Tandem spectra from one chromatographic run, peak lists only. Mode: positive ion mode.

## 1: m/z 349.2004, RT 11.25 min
   peak_mz  Abundance
=====================
   187.112        4.5
   201.127        4.7
   215.107        4.9
   229.123        4.5
   247.111        4.4
   261.127        5.0
   261.161        4.5
   275.143        5.6
   289.122        5.0
   289.143        4.3
   289.159        7.8
   289.179        4.0
   303.175        4.5
   317.172        4.9
   321.148        4.4
   321.185        4.2
   331.169        6.0
   349.199      100.0

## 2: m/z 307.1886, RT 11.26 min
   peak_mz  Abundance
=====================
   173.096        0.9
   215.107        1.0
   219.117        1.0
   233.096        0.9
   233.132        1.4
   237.127        0.9
   247.112        1.7
   247.133        1.6
   247.148        2.2
   251.143        0.9
   265.122        1.6
   265.158        1.2
   275.164        0.9
   279.138        1.8
   279.175        1.1
   289.122        0.9
   289.159        0.9
   307.188      100.0

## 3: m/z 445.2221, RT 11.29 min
   peak_mz  Abundance
=====================
   107.086        3.5
   109.065        4.0
   119.086        3.7
   121.101        3.2
   149.096        4.1
   161.096        3.4
   201.112        4.4
   202.115        4.0
   211.112        3.3
   271.282        6.5
   279.138        3.8
   297.148        3.4
   303.331        7.1
   339.159        3.2
   385.201        5.4
   413.196        4.3
   427.211        4.7
   445.220      100.0

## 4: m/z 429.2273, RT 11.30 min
   peak_mz  Abundance
=====================
    83.086       19.4
    95.086        5.9
    97.102       10.2
   107.086        7.8
   111.081       13.7
   125.096       21.4
   135.081        6.4
   139.075        6.0
   157.086        9.1
   189.112       14.9
   203.128       11.7
   295.133        5.6
   303.346        6.1
   369.168        8.6
   369.207        5.7
   397.165        6.6
   411.217        6.5
   429.225      100.0

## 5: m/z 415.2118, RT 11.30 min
   peak_mz  Abundance
=====================
    95.086        3.5
   111.081        3.3
   133.102        3.3
   135.081        3.7
   159.081        3.6
   223.112        4.2
   273.110        4.0
   281.155        3.1
   295.169        3.2
   337.143        3.1
   341.174        4.4
   355.154        4.6
   355.191        5.4
   383.183        5.6
   397.166        3.3
   397.201        4.8
   397.237        3.4
   415.210      100.0

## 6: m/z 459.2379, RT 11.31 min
   peak_mz  Abundance
=====================
    51.021        4.1
    51.025        3.9
    95.050        4.1
   105.070        3.8
   107.086        4.9
   119.086        4.3
   145.101        4.0
   149.096        4.1
   151.075        4.0
   159.117        4.2
   209.133        4.0
   255.138        3.8
   333.095        6.8
   427.174        5.2
   427.211        7.7
   441.190        4.0
   441.226        6.3
   459.236      100.0

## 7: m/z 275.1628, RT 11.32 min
   peak_mz  Abundance
=====================
   119.086        2.5
   131.086        2.4
   133.101        2.7
   145.101        2.9
   159.117        3.8
   173.096        3.4
   173.133        3.6
   187.112        4.1
   201.091        2.8
   201.127        4.4
   201.164        2.6
   215.107        6.7
   215.143        5.2
   229.122        2.3
   243.102        2.9
   243.138        3.1
   257.154        4.4
   275.162      100.0

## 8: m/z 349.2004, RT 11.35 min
   peak_mz  Abundance
=====================
   119.086        2.3
   133.101        2.3
   161.096        2.2
   187.112        2.8
   211.112        2.3
   225.127        2.3
   247.148        2.7
   261.128        2.5
   261.163        2.6
   275.143        2.3
   289.122        4.2
   289.143        2.6
   289.159        3.2
   289.180        2.6
   317.173        2.7
   321.186        2.7
   331.169        2.5
   349.199      100.0

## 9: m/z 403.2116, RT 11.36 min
   peak_mz  Abundance
=====================
    95.086        2.7
   109.102        2.8
   119.086        3.6
   121.101        2.8
   187.112        2.6
   199.112        2.7
   237.128        2.9
   251.143        2.6
   293.154        3.2
   297.149        2.7
   311.164        3.3
   325.180        3.8
   343.151        4.7
   343.190        3.5
   371.147        2.8
   371.186        5.5
   385.201        4.1
   403.210      100.0

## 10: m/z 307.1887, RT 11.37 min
   peak_mz  Abundance
=====================
   233.133        1.4
   237.128        1.0
   247.112        2.1
   247.133        1.3
   247.149        2.4
   247.170        1.0
   261.128        1.4
   261.164        1.5
   265.122        1.6
   265.159        1.2
   275.163        1.8
   279.102        1.2
   279.139        1.7
   279.175        1.1
   289.122        1.2
   289.159        1.5
   303.340        1.0
   307.188      100.0

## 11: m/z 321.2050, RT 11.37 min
   peak_mz  Abundance
=====================
   145.101        1.8
   187.112        2.5
   233.132        2.2
   247.112        2.5
   247.148        3.0
   261.127        4.6
   261.149        2.9
   261.164        3.7
   265.122        2.0
   275.143        2.5
   275.178        1.9
   277.159        1.9
   279.137        3.4
   289.143        1.9
   293.154        3.5
   303.138        1.9
   303.175        2.1
   321.204      100.0

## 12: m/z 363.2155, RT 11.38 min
   peak_mz  Abundance
=====================
    95.086        2.4
   173.097        2.7
   201.091        1.9
   225.127        2.5
   243.102        1.7
   243.138        1.8
   257.117        1.7
   261.128        2.0
   275.143        2.2
   289.123        2.8
   289.159        2.1
   303.139        3.3
   303.175        3.5
   313.180        1.8
   331.188        2.7
   335.164        1.9
   345.185        2.1
   363.215      100.0

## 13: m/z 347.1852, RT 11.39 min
   peak_mz  Abundance
=====================
   145.101        3.9
   171.117        3.8
   199.111        4.7
   213.127        4.7
   227.107        3.6
   227.143        3.7
   241.122        4.5
   255.138        4.0
   255.174        3.5
   269.154        3.9
   273.148        4.5
   287.127        5.0
   287.143        3.9
   287.163        5.7
   315.157        4.8
   329.173        5.7
   329.209        4.3
   347.183      100.0

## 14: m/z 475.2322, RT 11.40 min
   peak_mz  Abundance
=====================
    81.070        3.1
    93.070        4.6
    95.086        4.8
   107.086        4.7
   109.101        4.0
   123.081        4.3
   133.101        3.9
   135.081        3.4
   149.096        3.1
   151.075        3.8
   157.101        3.5
   163.112        3.1
   165.091        3.2
   245.117        3.8
   247.147        3.1
   443.171        3.7
   443.205        5.6
   475.230      100.0

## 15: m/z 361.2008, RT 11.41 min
   peak_mz  Abundance
=====================
   157.101        3.1
   171.117        3.7
   185.096        3.2
   199.112        3.4
   213.128        4.0
   241.122        5.1
   255.138        3.0
   283.169        3.2
   287.164        3.8
   301.122        3.2
   301.143        5.1
   301.159        3.2
   301.177        3.9
   329.138        3.1
   329.175        5.0
   333.186        3.5
   343.186        3.6
   361.199      100.0

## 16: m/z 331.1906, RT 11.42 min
   peak_mz  Abundance
=====================
   183.117        4.2
   197.132        5.5
   211.112        5.3
   211.148        5.0
   225.127        5.2
   229.123        4.9
   243.138        6.2
   257.116        5.7
   257.154        8.4
   271.133        9.8
   271.169       10.6
   285.185        5.9
   289.178        4.8
   299.128        4.4
   299.164        5.4
   303.195        5.2
   313.179        9.1
   331.189      100.0

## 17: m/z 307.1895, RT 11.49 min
   peak_mz  Abundance
=====================
   173.097        3.0
   219.117        2.8
   233.132        4.1
   237.127        2.8
   247.111        5.6
   247.133        3.0
   247.148        7.6
   251.107        3.1
   261.128        3.1
   261.164        3.7
   265.123        3.3
   265.159        3.8
   275.164        2.9
   279.138        4.7
   279.174        3.9
   289.159        4.3
   289.180        4.3
   307.189      100.0

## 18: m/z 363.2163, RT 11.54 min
   peak_mz  Abundance
=====================
   135.081        2.4
   187.112        2.4
   229.123        2.9
   239.143        2.7
   243.138        2.4
   261.164        2.5
   275.143        2.8
   285.185        2.4
   289.143        2.5
   289.159        2.4
   289.180        3.5
   303.141        4.5
   303.175        4.4
   331.189        5.1
   335.201        2.7
   345.148        3.1
   345.185        2.3
   363.215      100.0

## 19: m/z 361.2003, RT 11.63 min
   peak_mz  Abundance
=====================
    95.086        4.1
   185.096        4.0
   209.132        4.2
   213.128        4.4
   227.106        3.5
   227.143        3.7
   241.122        4.4
   255.137        3.9
   269.153        3.7
   283.169        4.1
   287.127        3.7
   287.164        3.8
   301.143        4.1
   301.179        4.3
   303.341        3.5
   329.173        6.2
   343.190        4.2
   361.199      100.0

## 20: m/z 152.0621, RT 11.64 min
   peak_mz  Abundance
=====================
    51.990        1.2
    76.091        1.4
    82.074        1.4
    95.086        1.6
    96.089        3.5
   109.102        1.7
   110.104        1.6
   111.045        2.0
   124.076        2.7
   124.084        2.3
   134.105        1.3
   146.875        1.2
   152.062      100.0

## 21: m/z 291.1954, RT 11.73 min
   peak_mz  Abundance
=====================
    93.070        4.7
    95.086        4.7
   107.086        4.9
   121.101        7.1
   133.101        4.6
   135.117        5.7
   149.133        4.4
   175.112        4.9
   203.107        4.8
   217.122        4.2
   231.101        4.5
   231.138        6.9
   249.127        4.9
   249.185       42.6
   259.133        4.6
   263.143        6.6
   273.184        4.8
   291.195      100.0

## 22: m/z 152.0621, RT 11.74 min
   peak_mz  Abundance
=====================
    64.987        0.9
    81.071        1.5
    82.074        1.1
    95.086        2.6
    96.089        2.2
   110.105        3.3
   124.076        1.7
   124.084        2.3
   124.113        1.3
   124.121        0.9
   134.105        1.5
   137.084        1.0
   152.062      100.0

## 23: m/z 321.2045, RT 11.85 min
   peak_mz  Abundance
=====================
    81.071        1.2
   109.102        1.2
   159.117        1.1
   233.133        1.0
   247.112        1.0
   247.148        1.4
   261.127        1.9
   261.164        2.1
   261.184        1.5
   275.143        1.0
   275.179        1.2
   279.138        1.1
   289.180        1.2
   293.153        1.1
   303.137        1.0
   303.175        1.2
   303.195        1.3
   321.204      100.0

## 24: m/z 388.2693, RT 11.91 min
   peak_mz  Abundance
=====================
    80.116       36.2
   107.086       41.2
   121.101       47.9
   147.117       41.2
   175.075       47.7
   198.136       35.3
   212.846       32.2
   250.132       36.9
   303.340      100.0
   310.151       39.8
   310.189       40.1
   338.183       39.7
   356.192       69.4
   370.138       39.6
   370.210       52.8
   370.246       47.7

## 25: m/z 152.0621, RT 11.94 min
   peak_mz  Abundance
=====================
    62.884        1.0
    81.070        1.0
    82.074        1.5
    93.070        1.1
    94.074        1.1
    95.086        2.2
    96.089        2.3
   106.074        1.9
   108.089        1.1
   109.065        1.0
   109.101        1.3
   110.105        3.4
   124.076        2.4
   124.084        1.6
   129.055        1.2
   134.105        1.5
   137.060        1.4
   152.062      100.0

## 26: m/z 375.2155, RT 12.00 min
   peak_mz  Abundance
=====================
    95.086        2.9
   107.086        3.5
   119.086        2.8
   121.101        3.1
   123.080        3.0
   133.101        2.7
   157.101        3.4
   161.096        3.1
   185.132        2.8
   195.117        3.1
   213.127        3.0
   227.107        3.0
   269.153        2.9
   315.174        3.2
   315.195        3.8
   343.190        3.7
   357.240        5.6
   375.214      100.0

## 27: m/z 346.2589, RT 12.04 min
   peak_mz  Abundance
=====================
    60.045       97.3
    81.071       52.0
    95.086       57.3
   107.086       50.8
   119.086       46.0
   133.065       67.6
   272.135       53.5
   272.174       52.4
   300.167       48.6
   300.269       67.6
   303.339       84.3
   310.311       72.6
   314.146       85.8
   328.159       46.3
   328.199       51.5
   328.236       59.2
   328.265      100.0
   328.322       56.9

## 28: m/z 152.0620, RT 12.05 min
   peak_mz  Abundance
=====================
    79.055        1.1
    81.071        2.1
    82.074        1.1
    95.086        1.9
    96.089        3.0
   106.074        1.9
   108.090        1.1
   109.065        1.5
   110.060        2.6
   110.069        1.6
   110.105        2.7
   111.044        1.0
   124.076        2.5
   124.084        1.2
   124.120        1.1
   131.073        1.3
   134.105        1.2
   152.062      100.0

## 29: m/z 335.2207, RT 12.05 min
   peak_mz  Abundance
=====================
    81.070        2.9
    95.086        3.0
   109.102        2.1
   119.086        1.9
   121.101        2.1
   135.117        2.2
   209.117        2.4
   261.128        1.8
   261.164        2.5
   275.143        3.8
   275.180        2.9
   293.153        1.9
   299.164        2.4
   303.194        2.2
   307.170        2.8
   317.190        1.9
   317.212        2.2
   335.220      100.0

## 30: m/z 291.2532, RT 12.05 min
   peak_mz  Abundance
=====================
    81.071       53.9
    93.071       57.0
    95.086       61.5
   107.086       59.4
   109.102       61.8
   121.102      100.0
   133.101       49.8
   135.117       72.2
   147.117       44.1
   157.101       43.7
   171.117       43.4
   175.112       52.5
   217.122       44.4
   231.138       45.7
   249.127       60.3
   263.143       70.2
   273.185       65.4
   273.221       50.5

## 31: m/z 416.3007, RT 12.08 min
   peak_mz  Abundance
=====================
   109.102       43.5
   111.081       41.1
   131.086       40.1
   136.112      100.0
   175.112       36.0
   209.094       35.0
   303.333       78.9
   303.350       41.4
   327.137       39.0
   378.193       36.0
   380.193       35.8
   384.190       42.0
   384.223       47.5

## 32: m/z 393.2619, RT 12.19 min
   peak_mz  Abundance
=====================
    69.071        1.7
    95.086        1.8
   107.086        1.8
   109.102        1.6
   119.086        1.7
   121.101        1.4
   145.101        1.3
   147.117        1.5
   159.117        1.6
   171.117        1.4
   173.133        1.4
   319.169        1.6
   333.185        2.7
   361.180        1.7
   365.211        1.5
   375.196        1.9
   375.232        1.7
   393.261      100.0

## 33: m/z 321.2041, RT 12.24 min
   peak_mz  Abundance
=====================
    81.070        1.8
    95.086        1.5
   109.102        1.5
   121.101        1.1
   123.117        1.0
   133.101        1.5
   145.101        1.0
   233.133        0.9
   247.112        1.1
   247.148        1.1
   261.127        1.7
   261.163        1.8
   279.138        1.0
   293.153        1.0
   303.174        1.0
   303.231        1.0
   303.339        1.1
   321.204      100.0

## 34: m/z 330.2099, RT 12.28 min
   peak_mz  Abundance
=====================
    88.076        7.6
   130.145        6.5
   140.018        6.4
   150.835        6.8
   176.164        7.4
   210.135       10.9
   238.131        7.4
   303.347       10.3
   330.214      100.0

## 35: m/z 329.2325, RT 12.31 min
   peak_mz  Abundance
=====================
   119.086       23.7
   145.101       25.4
   171.116       19.4
   187.111       20.6
   209.133       24.9
   213.127       24.1
   227.143       22.5
   241.158       20.1
   255.138       23.9
   255.174       23.6
   269.116       20.2
   269.154       42.4
   269.190       27.5
   297.148       23.1
   297.185       45.6
   311.163       26.8
   311.201       26.7
   329.229      100.0

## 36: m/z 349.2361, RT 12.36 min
   peak_mz  Abundance
=====================
    81.071        2.2
    95.086        2.9
   107.086        1.6
   109.102        2.4
   121.102        1.9
   133.101        2.1
   147.117        1.9
   159.117        1.7
   247.149        1.5
   261.127        1.6
   275.143        1.8
   289.159        2.5
   317.211        2.7
   321.185        1.5
   321.243        1.7
   331.206        1.5
   331.224        2.8
   349.236      100.0

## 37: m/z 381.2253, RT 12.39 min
   peak_mz  Abundance
=====================
   129.048        1.5
   133.102        1.1
   135.117        1.0
   145.043        2.9
   183.063        1.2
   207.117        1.1
   222.072        1.0
   303.340        1.5
   307.169        1.0
   307.206        1.1
   321.150        1.0
   321.184        1.6
   349.180        1.4
   349.217        1.4
   363.198        1.2
   363.231        1.0
   363.319        1.1
   381.225      100.0

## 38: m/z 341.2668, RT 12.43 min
   peak_mz  Abundance
=====================
   119.086        0.8
   145.101        0.8
   157.101        0.8
   197.133        0.8
   199.112        1.5
   211.112        0.7
   211.148        0.9
   213.127        0.8
   225.128        0.7
   267.138        0.9
   267.174        1.1
   281.154        1.6
   281.190        1.1
   295.169        1.0
   309.186        1.0
   323.164        0.8
   323.200        1.3
   341.267      100.0

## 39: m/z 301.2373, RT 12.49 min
   peak_mz  Abundance
=====================
    95.086       48.5
   107.086       52.0
   119.086       56.0
   121.101       49.4
   133.101       46.6
   145.101       46.9
   157.101       55.5
   159.117       65.3
   171.117       54.2
   173.133       57.3
   185.132       69.1
   219.978       47.8
   241.122       69.6
   241.158      100.0
   241.195       61.1
   283.169       52.6
   283.206       59.6
   286.047       47.6

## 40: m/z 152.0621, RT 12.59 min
   peak_mz  Abundance
=====================
    82.074        2.3
    91.113        1.5
    93.070        2.1
    95.086        3.8
    96.081        1.8
    96.089        5.3
   107.086        1.5
   109.102        2.6
   110.061        2.0
   110.069        2.1
   110.105        4.2
   111.081        1.4
   124.076        2.4
   124.084        2.9
   124.120        1.6
   134.105        3.6
   152.062      100.0

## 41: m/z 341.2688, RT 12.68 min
   peak_mz  Abundance
=====================
    81.071        8.8
   119.086        9.2
   133.101        7.1
   145.101        8.7
   171.117        9.2
   173.133        8.4
   185.133        7.8
   187.112        7.7
   211.112        7.4
   267.174        9.1
   281.117        7.5
   281.154       13.1
   281.191       13.3
   303.336       12.2
   309.185        9.6
   323.200       11.8
   323.237        9.4
   341.267      100.0

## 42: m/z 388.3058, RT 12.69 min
   peak_mz  Abundance
=====================
    66.058       31.9
    68.996       36.0
    99.045       74.9
   100.048       39.4
   108.081       86.6
   132.102       44.3
   165.053       39.0
   193.248       40.0
   202.020       32.1
   210.011       32.8
   215.106       31.9
   249.109       36.3
   283.264       42.2
   303.341      100.0

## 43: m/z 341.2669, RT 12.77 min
   peak_mz  Abundance
=====================
    81.071        1.1
    95.086        1.4
   121.102        1.2
   135.117        0.9
   145.101        1.2
   157.101        0.9
   159.117        1.2
   185.132        1.0
   211.148        0.9
   267.138        1.0
   267.174        1.2
   281.153        1.4
   281.190        1.2
   295.170        1.0
   303.343        1.0
   309.185        1.2
   323.201        1.6
   341.267      100.0

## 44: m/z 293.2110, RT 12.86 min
   peak_mz  Abundance
=====================
    67.055        3.5
    81.071        7.5
    95.086       10.1
   109.102        8.1
   111.044        8.7
   121.101        4.0
   123.117        3.1
   125.060        6.6
   129.055        5.8
   133.101        2.5
   135.117        2.6
   139.075        4.6
   153.091        3.2
   167.107        3.0
   247.206        3.6
   265.216        4.9
   275.200        5.1
   293.210      100.0

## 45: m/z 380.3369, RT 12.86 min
   peak_mz  Abundance
=====================
   135.953       21.4
   188.887       22.8
   219.750       64.7
   303.336      100.0
   306.156       22.3
   306.302       21.6

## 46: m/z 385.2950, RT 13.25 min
   peak_mz  Abundance
=====================
    81.070        3.8
    93.071        3.3
    95.086        4.5
   121.102        3.5
   131.086        3.8
   133.101        5.6
   135.117        5.6
   145.102        3.7
   147.117        3.4
   159.117        3.6
   183.117        3.4
   185.133        3.5
   268.263        7.7
   303.343        8.6
   329.154        3.6
   353.211        3.9
   367.301        3.5
   385.293      100.0

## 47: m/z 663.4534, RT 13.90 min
   peak_mz  Abundance
=====================
    55.028        3.4
    55.030        3.0
    57.071        6.7
    57.961        1.8
   108.931        1.9
   128.038        1.6
   303.338       10.5
   327.078       16.6
   383.141       40.4
   387.928        1.8
   411.159        1.7
   439.203       59.6
   495.266      100.0
   495.308        2.8
   551.329       44.7
   573.208        2.1
   607.391       35.5
   663.456        9.0

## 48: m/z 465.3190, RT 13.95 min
   peak_mz  Abundance
=====================
   109.102        4.8
   117.022        3.7
   139.013        4.5
   287.985        4.0
   303.331       25.5
   303.352        6.0
   345.998        3.7
   409.766        5.0
   410.452        4.2
   465.318      100.0

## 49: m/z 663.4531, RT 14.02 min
   peak_mz  Abundance
=====================
    55.028        2.8
    55.030        2.5
    57.071        4.7
   111.843        1.3
   136.062        2.0
   223.966        1.7
   303.339        3.1
   307.109        2.1
   327.078       15.3
   383.141       40.2
   439.203       60.1
   439.238        1.8
   495.266      100.0
   495.308        2.6
   551.328       48.2
   551.378        2.1
   607.391       36.4
   663.453        8.7

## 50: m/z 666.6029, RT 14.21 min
   peak_mz  Abundance
=====================
   132.072        1.6
   153.004        3.7
   155.019       18.0
   162.040        1.6
   171.014      100.0
   178.035        8.5
   194.030       18.3
   212.041        2.1
   303.326        2.3
   303.347        4.6
   311.294        2.0
   331.824        1.4
   391.306       17.6
   407.301        3.1
   414.323        3.1
   416.022        1.3
   441.254        1.3
   643.588       15.8

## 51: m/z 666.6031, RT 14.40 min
   peak_mz  Abundance
=====================
   153.004        3.9
   155.019       20.7
   156.999        1.5
   171.014      100.0
   178.035        7.6
   194.030       20.5
   212.041        3.0
   217.860        9.0
   303.336        9.5
   311.295        3.4
   349.076        1.3
   391.306       22.6
   407.301        4.4
   410.258        1.3
   414.322        4.7
   584.705        1.4
   625.580        1.8
   643.588       19.3

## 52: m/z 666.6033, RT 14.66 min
   peak_mz  Abundance
=====================
    93.037        1.4
    97.065        1.2
   110.013        1.3
   153.004        4.9
   155.019       18.6
   171.014      100.0
   172.993        1.4
   178.035        9.1
   194.030       19.7
   212.041        2.7
   303.335       13.8
   318.134        1.4
   389.289        1.4
   391.306       22.0
   407.302        4.3
   414.322        3.9
   591.632        1.4
   643.587       21.7

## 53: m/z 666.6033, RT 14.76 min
   peak_mz  Abundance
=====================
   153.004        4.1
   155.019       17.6
   156.999        1.5
   171.014      100.0
   172.993        1.9
   178.035        9.2
   194.030       21.6
   212.040        2.0
   219.824        1.2
   224.742        1.3
   303.330        1.6
   311.295        1.8
   389.290        2.1
   391.306       18.7
   407.301        3.0
   414.321        3.9
   625.578        1.8
   643.587       19.1

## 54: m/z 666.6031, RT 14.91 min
   peak_mz  Abundance
=====================
   153.004        4.6
   155.019       23.4
   162.041        1.4
   171.014      100.0
   178.035        6.8
   194.030       19.9
   195.944        1.3
   212.040        2.0
   224.739        1.8
   303.340        3.7
   311.294        3.0
   361.002        1.4
   391.306       26.3
   407.301        3.4
   414.322        4.4
   457.996        1.4
   472.415        1.5
   643.588       25.4

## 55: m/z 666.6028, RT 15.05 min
   peak_mz  Abundance
=====================
   139.024        1.2
   153.003        5.6
   155.019       23.2
   156.998        1.3
   171.014      100.0
   178.035        5.9
   194.030       19.3
   212.041        2.0
   226.158        1.1
   303.328        1.3
   303.344        2.2
   360.447        1.2
   391.306       20.3
   407.301        3.4
   414.323        4.3
   625.581        1.7
   643.588       22.2

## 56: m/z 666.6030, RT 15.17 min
   peak_mz  Abundance
=====================
   153.004        4.2
   155.019       20.7
   156.999        1.2
   162.041        1.3
   165.846        1.1
   171.014      100.0
   172.994        1.6
   178.035        6.7
   194.030       17.2
   212.041        4.0
   303.331        2.4
   311.295        2.3
   389.291        2.5
   391.306       20.9
   407.300        3.1
   414.322        2.8
   441.480        1.2
   643.587       19.6

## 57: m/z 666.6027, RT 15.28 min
   peak_mz  Abundance
=====================
   153.003        5.2
   155.019       19.3
   156.998        1.8
   171.014      100.0
   172.993        1.2
   178.035        6.1
   189.024        1.3
   194.030       18.3
   212.041        2.8
   217.270        4.8
   303.332        7.8
   311.295        2.1
   391.306       17.8
   407.300        2.1
   414.320        2.3
   512.559        1.2
   591.174        1.3
   643.587       20.9

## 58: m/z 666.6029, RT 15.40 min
   peak_mz  Abundance
=====================
   115.033        1.2
   116.041        1.4
   153.004        5.7
   155.019       26.4
   156.998        2.1
   165.852        1.6
   171.014      100.0
   178.035        6.6
   194.030       16.9
   212.041        2.1
   303.337        3.0
   352.372        1.4
   391.306       24.8
   407.302        2.3
   414.322        3.1
   643.587       20.2

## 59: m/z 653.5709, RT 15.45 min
   peak_mz  Abundance
=====================
    97.960        2.8
   122.081        2.8
   167.019        3.1
   169.035       13.9
   171.014       19.6
   185.030       57.3
   219.835       10.2
   268.296        2.7
   303.337       12.6
   389.431        3.4
   419.302        2.9
   653.572      100.0

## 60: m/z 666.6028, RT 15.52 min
   peak_mz  Abundance
=====================
   108.854        1.1
   108.951        1.2
   153.004        4.6
   155.019       17.5
   156.999        1.2
   171.014      100.0
   178.035        5.3
   194.030       16.3
   212.041        2.8
   237.870        1.4
   303.342        8.6
   311.296        1.7
   391.306       22.2
   407.301        2.7
   414.321        4.8
   625.579        1.6
   643.588       21.6
   649.844        1.2

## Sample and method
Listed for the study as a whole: Synechococcus, environmental samples
MS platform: Orbitrap QExactive HF
Study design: Interlaboratory comparison of LC-MS/MS analysis of marine dissolved organic matter and algal extracts. Samples include algal extract, a marine DOM mixture, and their mixtures at different ratios, with blanks and QC.
Preparation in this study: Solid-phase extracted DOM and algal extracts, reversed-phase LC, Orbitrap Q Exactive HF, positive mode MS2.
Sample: material: marine DOM
Dataset: DOM Interlab-LCMS 2021 - lab15
